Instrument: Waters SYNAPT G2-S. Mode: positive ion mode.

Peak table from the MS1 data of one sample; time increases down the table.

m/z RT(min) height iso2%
258.947 3.16 2.9e2 -
183.987 3.16 2.6e2 -
117.960 3.16 2.2e2 -
286.927 3.18 6.4e2 -
234.948 3.18 3.9e2 -
200.972 3.18 2.6e2 -
138.993 3.18 2.3e2 -
236.923 3.18 1.8e2 -
331.846 3.18 1.3e2 -
226.952 3.19 7.5e2 -
177.958 3.19 6.4e2 -
409.207 3.19 4.9e2 -
480.852 3.19 3.0e2 -
224.957 3.19 2.9e2 -
101.951 3.19 2.0e2 -
145.930 3.19 1.7e2 -
287.890 3.21 5.0e2 -
326.930 3.21 3.3e2 -
70.958 3.21 2.7e2 -
216.921 3.21 2.3e2 -
237.937 3.21 2.1e2 -
129.023 3.21 1.7e2 -
140.995 3.21 1.6e2 -
231.895 3.23 3.6e2 -
212.017 3.23 3.0e2 -
152.003 3.23 2.5e2 -
279.091 3.23 1.7e2 -
162.938 3.23 1.6e2 -
151.036 3.24 6.1e2 -
272.931 3.24 3.6e2 -
371.164 3.24 2.8e2 -
223.988 3.24 2.6e2 -
265.904 3.24 2.5e2 -
203.054 3.24 2.4e2 -
329.073 3.24 1.8e2 -
325.870 3.26 4.1e2 -
244.936 3.26 3.9e2 -
289.926 3.26 2.7e2 -
86.964 3.26 2.6e2 -
365.107 3.26 2.0e2 -
142.960 3.28 5.5e2 -
412.864 3.28 4.2e2 -
234.914 3.28 3.8e2 -
216.906 3.28 2.5e2 -
190.916 3.28 2.2e2 -
233.932 3.28 2.1e2 -
135.003 3.28 2.0e2 -
286.920 3.28 1.9e2 -
480.843 3.28 1.8e2 -
162.101 3.28 1.7e2 -
193.132 3.30 8.7e2 -
86.018 3.30 3.2e2 -
250.956 3.30 3.1e2 -
195.959 3.30 2.4e2 -
286.932 3.31 8.4e2 -
150.113 3.31 5.8e2 -
234.953 3.31 4.7e2 -
140.952 3.31 4.0e2 -
248.967 3.31 3.4e2 -
195.970 3.31 3.3e2 -
238.024 3.31 3.0e2 -
375.851 3.31 3.0e2 -
328.257 3.31 2.9e2 -
239.960 3.31 2.7e2 -
212.920 3.31 1.9e2 -
216.941 3.33 3.5e2 -
435.167 3.33 2.6e2 -
145.986 3.33 2.3e2 -
416.842 3.33 2.0e2 -
131.002 3.33 1.8e2 -
142.966 3.35 7.2e2 -
493.351 3.35 3.3e2 -
184.961 3.35 2.4e2 -
258.888 3.35 2.3e2 -
142.990 3.35 1.8e2 -
150.015 3.36 3.3e2 -
232.893 3.36 3.1e2 -
273.954 3.36 2.9e2 -
131.930 3.36 2.9e2 -
218.928 3.36 2.6e2 -
149.023 3.36 2.1e2 -
138.991 3.36 1.8e2 -
266.911 3.38 3.6e2 -
125.963 3.38 3.1e2 -
272.936 3.38 2.8e2 -
135.944 3.38 2.0e2 -
90.948 3.41 5.6e2 -
152.954 3.41 3.2e2 -
412.857 3.41 2.9e2 -
224.956 3.41 2.9e2 -
132.977 3.41 2.9e2 -
183.989 3.41 2.7e2 -
394.860 3.41 2.4e2 -
388.253 3.43 2.0e3 -
371.228 3.43 1.1e3 -
111.985 3.43 2.5e2 -
163.076 3.43 2.1e2 -
121.041 3.44 3.1e2 -
371.083 3.44 2.2e2 -
239.009 3.44 1.3e2 -
